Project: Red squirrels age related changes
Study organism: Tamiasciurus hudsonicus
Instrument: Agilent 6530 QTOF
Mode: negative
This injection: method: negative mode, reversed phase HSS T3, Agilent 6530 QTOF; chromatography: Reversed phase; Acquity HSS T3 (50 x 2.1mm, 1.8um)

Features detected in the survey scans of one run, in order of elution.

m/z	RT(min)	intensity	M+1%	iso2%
352.918	26.04	1.5e3	37	43
205.840	26.05	2.1e3	-	-
138.897	26.05	1.4e3	-	-
197.808	26.06	1.4e3	-	-
833.623	26.06	3.0e3	58	-
843.658	26.07	1.1e4	53	17
677.491	26.07	3.5e3	38	40
101.025	26.07	2.5e3	-	-
911.644	26.08	3.7e3	-	-
901.610	26.08	1.7e3	55	-
892.640	26.10	2.1e3	61	-
842.628	26.10	1.6e3	-	-
828.656	26.12	4.8e3	60	-
289.919	26.12	1.6e3	-	-
818.629	26.13	6.3e3	52	44
914.603	26.13	4.9e3	73	39
340.203	26.16	2.8e3	-	-
164.924	26.16	1.7e3	-	-
200.860	26.16	1.7e3	-	-
465.305	26.17	6.2e3	36	-
663.521	26.22	3.7e3	51	15
901.614	26.25	2.3e3	60	59
911.647	26.26	5.5e3	64	26
854.673	26.26	5.3e3	64	23
833.630	26.26	4.2e3	59	46
929.603	26.26	2.1e3	64	23
940.618	26.27	5.2e3	69	31
628.544	26.27	2.8e3	48	-
979.632	26.27	2.3e3	61	30
728.559	26.27	2.3e3	54	19
922.661	26.27	1.5e3	54	-
724.519	26.28	2.4e3	-	-
230.875	26.32	1.6e3	-	-
188.902	26.35	1.7e3	-	-
230.871	26.36	2.3e3	-	-
284.878	26.37	1.6e3	-	-
102.941	26.38	3.1e3	-	-
200.859	26.38	2.2e3	-	-
303.898	26.42	1.4e3	-	-
184.910	26.42	1.4e3	-	-
138.894	26.42	1.7e3	-	-
115.955	26.43	1.7e3	-	-
957.606	26.47	2.6e3	-	-
889.619	26.47	4.9e3	-	-
901.651	26.47	2.6e3	34	-
961.615	26.47	1.9e3	62	25
967.635	26.48	5.6e3	59	20
917.608	26.48	4.6e3	68	29
891.618	26.48	2.3e3	-	-
985.607	26.48	1.7e3	-	-
959.608	26.48	1.5e3	53	-
854.670	26.49	1.8e3	-	-
821.632	26.50	1.1e4	49	44
603.476	26.50	2.4e3	42	-
890.622	26.51	2.6e3	-	-
173.926	26.52	6.4e3	-	-
958.608	26.52	1.6e3	-	-
164.919	26.54	1.7e3	-	-
750.534	26.56	4.5e3	67	25
778.575	26.57	2.1e3	-	-
654.560	26.58	7.3e3	45	45
917.630	26.58	3.2e3	56	-
664.589	26.59	6.9e3	47	11
173.929	26.61	8.1e3	-	-
943.623	26.61	6.2e3	70	-
987.632	26.61	2.4e3	60	-
926.667	26.62	1.1e4	-	-
983.622	26.63	2.8e3	-	-
915.635	26.64	5.3e3	55	-
927.669	26.64	3.4e3	-	-
993.652	26.66	6.0e3	60	23
984.626	26.66	1.6e3	-	-
164.917	26.67	1.5e3	-	-
929.620	26.70	1.6e3	-	-
842.673	26.71	1.9e3	53	31
833.648	26.72	1.6e3	-	-
776.551	26.72	7.0e3	58	23
680.576	26.72	6.1e3	56	47
690.604	26.72	2.9e3	54	16
770.560	26.72	1.9e3	56	26
928.624	26.73	1.7e3	-	-
465.305	26.76	2.0e3	37	-
639.521	26.77	2.8e3	42	-
135.897	26.79	1.4e3	-	-
860.645	26.82	1.5e3	-	-
868.644	26.82	2.0e3	58	-
102.941	26.83	2.9e3	-	-
207.923	26.87	2.2e3	-	-
847.648	26.88	7.5e3	50	41
173.927	26.88	5.9e3	-	-
173.958	26.88	3.0e3	-	-
159.947	26.88	2.0e3	-	-
925.663	26.89	9.9e3	58	-
796.577	26.91	2.5e3	61	24
860.665	26.91	1.6e3	-	-
164.924	26.91	1.5e3	-	-
700.598	26.92	1.6e3	-	-
738.533	26.92	1.4e3	58	31
642.560	26.92	1.7e3	43	-
164.921	26.93	1.8e3	-	-
303.898	26.94	1.7e3	-	-
845.673	26.94	1.7e3	-	-
226.978	26.94	1.5e3	-	-
102.934	26.97	2.9e3	-	-
894.659	27.01	2.5e3	62	23
887.566	27.02	1.5e3	-	-
173.930	27.03	4.7e3	-	-
667.308	27.04	1.4e3	40	-
871.689	27.06	2.8e3	61	-
102.953	27.06	2.2e3	-	-
655.508	27.09	8.6e3	46	46
665.533	27.09	2.4e3	43	-
665.537	27.10	2.3e3	45	-
218.956	27.14	1.6e3	-	-
835.646	27.16	4.4e3	51	-
173.958	27.17	3.0e3	-	-
931.624	27.17	2.2e3	59	-
971.616	27.17	1.5e3	-	-
913.662	27.17	6.2e3	57	-
981.649	27.17	2.9e3	63	22
362.945	27.17	1.9e3	-	-
837.645	27.18	2.2e3	-	-
971.623	27.18	1.6e3	54	55
903.634	27.19	2.3e3	57	-
289.919	27.22	1.7e3	-	-
859.690	27.22	2.4e3	62	25
102.933	27.26	3.2e3	-	-
668.576	27.27	2.9e3	48	41
764.549	27.30	3.5e3	63	28
249.843	27.31	1.5e3	-	-
138.894	27.32	1.5e3	-	-
198.931	27.37	2.5e3	-	-
102.939	27.37	3.7e3	-	-
920.676	27.42	2.1e3	71	28
942.634	27.45	4.4e3	76	34
856.688	27.45	3.5e3	67	27
259.872	27.45	1.4e3	-	-
846.661	27.46	5.3e3	61	47
200.859	27.52	2.5e3	-	-
188.903	27.55	1.5e3	-	-
230.871	27.57	2.2e3	-	-
284.878	27.57	1.9e3	-	-
666.605	27.58	4.6e3	48	15
164.924	27.58	2.3e3	-	-
183.856	27.62	1.5e3	-	-
164.922	27.66	1.9e3	-	-
284.880	27.69	1.6e3	-	-
188.903	27.77	1.9e3	-	-
692.621	27.78	6.3e3	47	-
249.843	27.80	1.5e3	-	-
284.877	27.85	1.7e3	-	-
164.920	27.92	1.9e3	-	-
473.283	27.93	2.6e3	-	-
207.923	27.94	1.7e3	-	-
203.972	27.95	1.5e3	-	-
849.663	27.96	5.7e3	57	59
995.666	27.96	4.0e3	58	22
115.954	27.96	1.4e3	-	-
927.679	27.97	9.6e3	65	19
173.928	27.97	5.7e3	-	-
917.650	27.97	3.7e3	56	51
362.947	27.97	1.7e3	33	-
989.649	27.97	1.4e3	50	29
985.637	27.97	2.4e3	-	-
945.638	27.97	2.4e3	80	-
164.919	28.07	1.6e3	-	-
778.567	28.14	8.7e3	57	21
682.591	28.14	8.2e3	47	43
692.621	28.15	3.5e3	51	16
685.593	28.17	1.4e3	-	-
754.565	28.22	1.9e3	70	46
658.592	28.22	1.7e3	-	-
102.942	28.22	3.2e3	-	-
159.947	28.27	1.7e3	-	-
284.877	28.29	1.5e3	-	-
218.956	28.30	1.4e3	-	-
798.591	28.34	1.6e3	67	-
230.871	28.37	1.8e3	-	-
696.610	28.37	1.5e3	49	37
200.858	28.38	2.0e3	-	-
657.521	28.42	1.6e3	-	-
780.581	28.43	2.2e3	-	-
164.923	28.43	2.1e3	-	-
684.607	28.45	1.7e3	53	49
781.584	28.46	1.5e3	40	-
680.620	28.48	3.9e3	52	-
670.591	28.50	8.7e3	50	45
766.565	28.50	8.0e3	60	23
102.954	28.59	2.4e3	-	-
102.934	28.60	3.2e3	-	-
164.924	28.63	2.0e3	-	-
102.944	28.65	3.0e3	-	-
922.690	28.65	1.8e3	-	-
242.943	28.68	1.5e3	-	-
102.944	28.73	3.1e3	-	-
284.879	28.78	1.5e3	-	-
159.948	28.79	1.4e3	-	-
230.871	28.81	1.8e3	-	-
164.923	28.90	2.1e3	-	-
284.877	28.93	1.6e3	-	-
164.919	29.03	1.8e3	-	-
164.923	29.07	2.0e3	-	-
102.934	29.13	3.1e3	-	-
102.954	29.13	2.6e3	-	-
183.856	29.22	1.5e3	-	-
684.607	29.23	1.6e3	44	53
780.582	29.23	1.4e3	62	38
102.942	29.25	3.0e3	-	-
284.878	29.32	1.7e3	-	-
159.947	29.34	1.5e3	-	-
164.922	29.52	1.9e3	-	-
164.926	29.54	2.0e3	-	-
784.552	29.57	1.6e3	-	-
778.586	29.59	1.8e3	50	-
173.929	29.64	3.6e3	-	-
188.902	29.76	1.4e3	-	-
164.920	29.95	2.0e3	-	-
